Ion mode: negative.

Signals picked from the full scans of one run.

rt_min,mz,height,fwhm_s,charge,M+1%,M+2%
15.38,372.716,1.6e1,4,-,-,-
15.39,457.321,3.5e1,7,-,-,-
15.39,145.930,1.8e1,13,-,-,-
15.39,267.787,1.2e1,6,-,-,-
15.41,184.865,2.1e1,5,-,-,-
15.41,183.861,1.8e1,5,-,-,-
15.41,388.709,1.1e1,4,-,-,-
15.41,128.931,8.6e0,5,-,-,-
15.42,692.539,4.3e1,5,-,-,-
15.42,136.894,4.2e1,23,-,-,-
15.42,118.930,2.9e1,9,-,-,-
15.42,241.804,1.2e1,6,-,-,-
15.43,837.517,2.6e1,4,-,-,-
15.44,476.189,1.6e1,4,-,-,-
15.44,198.866,9.7e0,4,-,-,-
15.44,410.695,8.4e0,6,-,-,-
15.45,805.534,2.7e1,4,-,-,-
15.45,926.249,1.3e1,4,-,-,-
15.45,640.601,8.1e0,4,-,-,-
15.46,293.181,3.8e1,3,-,-,-
15.46,485.285,3.0e1,7,-,-,-
15.46,208.828,1.9e1,13,-,-,-
15.47,102.939,2.8e1,6,-,-,-
15.47,308.755,2.2e1,6,-,-,-
15.47,479.384,1.9e1,6,-,-,-
15.47,197.862,1.9e1,5,-,-,-
15.47,910.435,1.3e1,4,-,-,-
15.47,325.188,3.2e1,13,-,-,-
15.47,263.176,8.7e0,4,-,-,-
15.48,113.927,3.8e1,22,-,-,-
15.50,101.934,4.7e1,4,-,-,-
15.50,293.184,3.3e1,8,-,-,-
15.50,693.554,2.1e1,6,-,-,-
15.50,306.754,1.5e1,5,-,-,-
15.50,236.818,8.1e0,7,-,-,-
15.51,172.868,1.4e1,7,-,-,-
15.53,667.511,1.2e1,6,-,-,-
15.53,300.875,1.0e1,4,-,-,-
15.53,1076.277,6.1e0,6,-,-,-
15.53,421.235,1.9e1,5,-,-,-
15.53,531.130,1.4e1,5,-,-,-
15.53,258.794,8.1e0,5,-,-,-
15.54,184.868,2.8e1,6,-,-,-
15.54,374.712,2.1e1,4,-,-,-
15.54,383.712,1.8e1,4,-,-,-
15.54,372.718,1.3e1,5,-,-,-
15.54,210.821,1.1e1,4,-,-,-
15.55,234.819,2.9e1,13,-,-,-
15.55,213.866,1.3e1,8,-,-,-
15.57,646.532,2.4e1,7,-,-,-
15.58,274.793,3.2e1,7,-,-,-
15.58,127.936,9.1e0,7,-,-,-
15.58,201.859,2.8e1,5,-,-,-
15.58,400.709,1.1e1,4,-,-,-
15.58,123.906,1.1e1,8,-,-,-
15.59,308.754,1.8e1,4,-,-,-
15.59,395.266,1.5e1,6,-,-,-
15.59,367.715,1.3e1,4,-,-,-
15.60,627.444,3.3e1,4,-,-,-
15.60,215.856,1.9e1,5,-,-,-
15.60,925.236,1.7e1,3,-,-,-
15.60,126.933,1.1e1,5,-,-,-
15.60,847.457,1.0e1,5,-,-,-
15.61,197.856,1.6e1,7,-,-,-
15.61,176.861,1.3e1,4,-,-,-
15.62,101.934,4.5e1,4,-,-,-
15.62,325.183,3.9e1,7,-,-,-
15.62,714.180,1.3e1,4,-,-,-
15.63,791.495,3.6e1,5,-,-,-
15.63,374.724,2.5e1,8,-,-,-
15.63,123.901,1.3e1,7,-,-,-
15.63,210.831,1.2e1,3,-,-,-
15.64,477.203,6.1e0,4,-,-,-
15.65,267.785,1.4e1,3,-,-,-
15.65,723.601,6.1e0,3,-,-,-
15.66,792.495,2.3e1,5,-,-,-
15.66,198.866,1.9e1,5,-,-,-
15.66,273.787,1.4e1,4,-,-,-
15.67,183.855,1.7e1,5,-,-,-
15.67,316.786,1.5e1,9,-,-,-
15.67,128.931,6.3e0,5,-,-,-
15.69,372.721,1.6e1,2,-,-,-
15.69,451.338,1.2e1,6,-,-,-
15.69,283.788,2.5e1,9,-,-,-
15.69,613.404,1.8e1,6,-,-,-
15.69,126.934,9.1e0,5,-,-,-
15.69,655.474,7.6e0,4,-,-,-
15.71,485.290,2.9e1,5,-,-,-
15.71,169.881,1.3e1,4,-,-,-
15.71,181.867,8.5e0,4,-,-,-
15.72,184.868,2.7e1,3,-,-,-
15.73,645.536,4.2e1,5,-,-,-
15.73,273.789,1.4e1,3,-,-,-
15.73,145.924,9.1e0,3,-,-,-
15.74,197.855,2.1e1,5,-,-,-
15.74,387.699,1.2e1,4,-,-,-
15.75,272.790,2.3e1,5,-,-,-
15.75,358.739,1.2e1,5,-,-,-
15.75,182.872,6.1e0,6,-,-,-
15.75,374.718,1.8e1,5,-,-,-
